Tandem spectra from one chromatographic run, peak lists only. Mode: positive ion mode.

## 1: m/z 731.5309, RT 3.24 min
184.0721 3
313.2029 12
327.2148 6
331.2202 5
387.2053 19
387.2299 9
444.2665 4
447.2619 27
488.3919 5
611.4812 14
613.4678 4
671.5150 100
671.5516 8
714.4793 6
731.5275 18

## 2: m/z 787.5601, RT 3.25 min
309.2098 20
327.2192 9
383.2479 11
401.2559 7
443.2660 88
461.2710 4
635.4905 8
653.4998 12
667.5167 24
727.5361 31
787.5546 100

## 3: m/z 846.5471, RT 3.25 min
184.0732 13
263.1313 1
279.1193 2
397.2020 1
551.2226 1
551.2422 1
561.1990 1
620.3888 3
646.4169 3
663.4979 3
663.5306 1
678.3784 1
695.2494 1
695.2825 1
702.4433 1
728.5115 1
784.5455 3
787.5091 1
792.5139 3
810.5029 1
811.4421 1
811.4843 1
828.5381 21
828.5925 2
829.3484 20
843.8252 1
846.5480 100

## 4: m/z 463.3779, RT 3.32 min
137.0600 4
165.0917 2
167.0709 4
177.0927 7
179.0690 5
184.0724 4
281.0544 2
333.3015 2
342.0334 2
385.3495 7
389.3049 2
389.3452 3
399.3618 3
403.3567 15
417.3745 9
417.3988 2
427.3553 9
430.0968 6
445.3682 63
445.4004 4
446.1156 8
463.3752 100

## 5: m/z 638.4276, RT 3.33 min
59.0626 17
184.0734 2
321.0357 1
353.1910 1
354.1965 1
383.3324 1
393.0718 1
509.1732 1
526.1821 2
578.2363 1
582.2416 2
582.2684 4
603.4533 1
621.3004 5
621.3653 1
621.5145 1
638.4255 100

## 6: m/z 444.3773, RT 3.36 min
59.0627 42
199.1887 1
310.2147 10
315.1844 6
315.2426 2
323.2299 8
324.2278 16
342.2494 2
347.3085 7
383.2433 13
402.2560 4
409.3651 6
427.2698 6
427.3471 4
444.3798 100

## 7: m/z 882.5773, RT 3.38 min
184.0739 12
532.3022 1
637.3361 1
699.5324 1
823.5238 3
828.5548 2
846.5233 1
846.5739 6
864.5801 25
882.5812 100

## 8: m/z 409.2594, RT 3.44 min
57.0713 3
71.0883 5
113.1326 5
122.0299 3
143.0866 4
149.0235 100
150.0265 51
167.0361 15
168.0381 8
279.1579 7
280.1615 10
291.2891 4
349.2423 19
351.3252 6
367.2528 10
391.2830 3
392.2862 79
409.2557 35

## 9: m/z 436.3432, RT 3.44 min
88.1109 6
113.1352 8
149.0229 68
167.0306 8
167.0477 8
275.1549 3
285.1696 7
391.2792 46
391.2940 15
401.2198 16
401.2622 8
401.3046 20
401.3512 12
418.3597 4
419.3663 16
436.3487 100

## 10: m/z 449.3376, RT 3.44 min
59.0633 100
449.3362 99

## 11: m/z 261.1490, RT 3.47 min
82.9983 4
98.9764 100
99.9806 22
116.9841 15
140.0071 17
140.9982 6
158.9951 26
159.0104 15
159.0519 12
159.9986 26
160.0327 24
177.0153 19
178.0091 6
201.0248 13
201.0603 17
244.1994 4
261.1474 8

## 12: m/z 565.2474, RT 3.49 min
215.1525 2
223.0495 9
271.2106 3
279.1185 12
335.1848 11
336.3206 4
377.0885 3
397.0542 3
453.1172 14
453.1465 2
505.2978 2
509.1841 41
565.2512 100

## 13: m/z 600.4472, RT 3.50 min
133.0657 2
177.0912 27
210.1646 1
415.2368 4
480.2700 4
540.2833 1
541.3237 4
583.4447 1
600.4459 100

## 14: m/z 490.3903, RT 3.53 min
83.0866 4
88.1135 2
100.1134 45
204.9816 4
455.3417 17
473.1518 3
490.3943 100

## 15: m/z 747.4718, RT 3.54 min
163.1114 5
177.0926 22
178.0956 9
184.0723 18
185.0810 3
219.1721 4
276.0963 12
294.1173 4
382.1255 12
383.3245 9
400.1440 6
438.1960 16
456.2200 7
506.1906 61
521.3189 3
562.2515 42
600.3073 14
618.3164 100
674.3341 4
674.3705 31
674.3961 15
729.5231 71
729.5715 4
730.4482 41
730.5077 5
747.4633 69

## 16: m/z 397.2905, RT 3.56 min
83.0871 2
88.1139 5
119.0843 14
119.0981 2
149.0243 29
150.0265 10
153.1237 2
155.0305 7
172.0438 2
173.0435 21
216.9474 11
256.9622 8
256.9778 5
262.1510 1
285.1678 24
316.3007 15
316.3134 5
323.2255 2
337.2551 14
355.2453 11
380.2100 10
397.2888 100

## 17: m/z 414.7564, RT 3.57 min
86.1001 4
124.9985 3
163.0095 2
181.0500 4
184.0691 2
193.1960 2
207.0684 5
211.0594 3
221.0785 4
249.0847 4
251.0946 3
256.9714 8
267.0836 3
301.1367 3
315.1649 11
333.1750 33
351.1862 50
369.1974 15
379.3244 3
379.3578 9
414.7581 100

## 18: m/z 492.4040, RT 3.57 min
102.1278 100
251.0488 11
307.1189 17
363.1743 32
363.2025 4
369.1786 4
419.2364 31
475.2904 32
492.4082 43

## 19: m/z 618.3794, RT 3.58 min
88.1116 25
119.0897 3
228.1948 5
228.2699 6
316.9350 6
383.3330 5
391.2767 2
391.2963 2
411.3063 2
531.2674 12
531.2836 4
559.1622 22
583.4316 8
618.3726 100

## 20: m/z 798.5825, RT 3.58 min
149.0230 20
167.0334 8
184.0737 23
261.1506 5
279.1606 9
383.3332 4
391.2841 100
408.3144 4
780.5506 95

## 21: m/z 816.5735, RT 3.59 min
184.0732 11
665.2430 1
665.2598 1
780.5469 3
781.3223 1
798.5614 17
799.3339 1
813.9386 1
816.5717 100

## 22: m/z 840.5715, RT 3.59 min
184.0732 17
449.3286 2
672.4214 4
781.5153 2
804.5530 30
822.5568 58
840.5738 100

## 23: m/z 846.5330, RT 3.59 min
184.0730 14
620.3995 3
786.5088 1
787.4658 1
788.5386 1
810.4910 1
828.5196 15
828.5624 1
828.5810 3
829.3189 1
829.3474 2
846.5373 100

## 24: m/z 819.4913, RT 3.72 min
184.0733 13
219.1739 10
220.0976 3
306.1092 6
402.3507 4
429.2414 8
524.2736 13
578.2763 3
742.4427 100
774.5286 3
783.5653 14
801.5862 32
802.5619 3

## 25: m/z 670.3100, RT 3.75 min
597.2183 22
653.2791 100
653.3579 10
670.3004 14

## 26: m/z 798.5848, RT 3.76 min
149.0230 20
167.0336 7
184.0721 7
261.1483 4
279.1584 9
391.2847 100
408.3100 4
780.5509 15

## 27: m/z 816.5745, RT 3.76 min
184.0738 13
665.2665 5
716.4916 1
780.5582 1
781.3252 1
798.5604 13
799.3319 2
813.9374 1
816.5731 100

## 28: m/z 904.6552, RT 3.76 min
88.1121 2
184.0637 2
817.5227 1
817.5541 4
817.6074 1
844.4368 2
845.5219 3
886.5589 3
904.6512 100

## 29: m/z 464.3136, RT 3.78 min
74.0972 6
181.0222 12
423.3241 100
441.3357 14
447.2852 58
447.3810 3
464.3159 11

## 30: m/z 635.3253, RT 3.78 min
59.0490 1
205.0482 3
219.1723 3
228.2004 2
335.1866 3
361.0932 7
391.1899 1
467.1383 13
479.3485 7
523.1946 28
523.2256 2
579.2672 19
626.9849 5
635.3256 100

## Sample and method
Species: Rattus norvegicus
Run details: time: 52 weeks of diet; method: reversed phase LC-QTOF; treatment: caloric restriction 40%; genotype: low capacity runner; material: plasma; feeding state: Fed
Project: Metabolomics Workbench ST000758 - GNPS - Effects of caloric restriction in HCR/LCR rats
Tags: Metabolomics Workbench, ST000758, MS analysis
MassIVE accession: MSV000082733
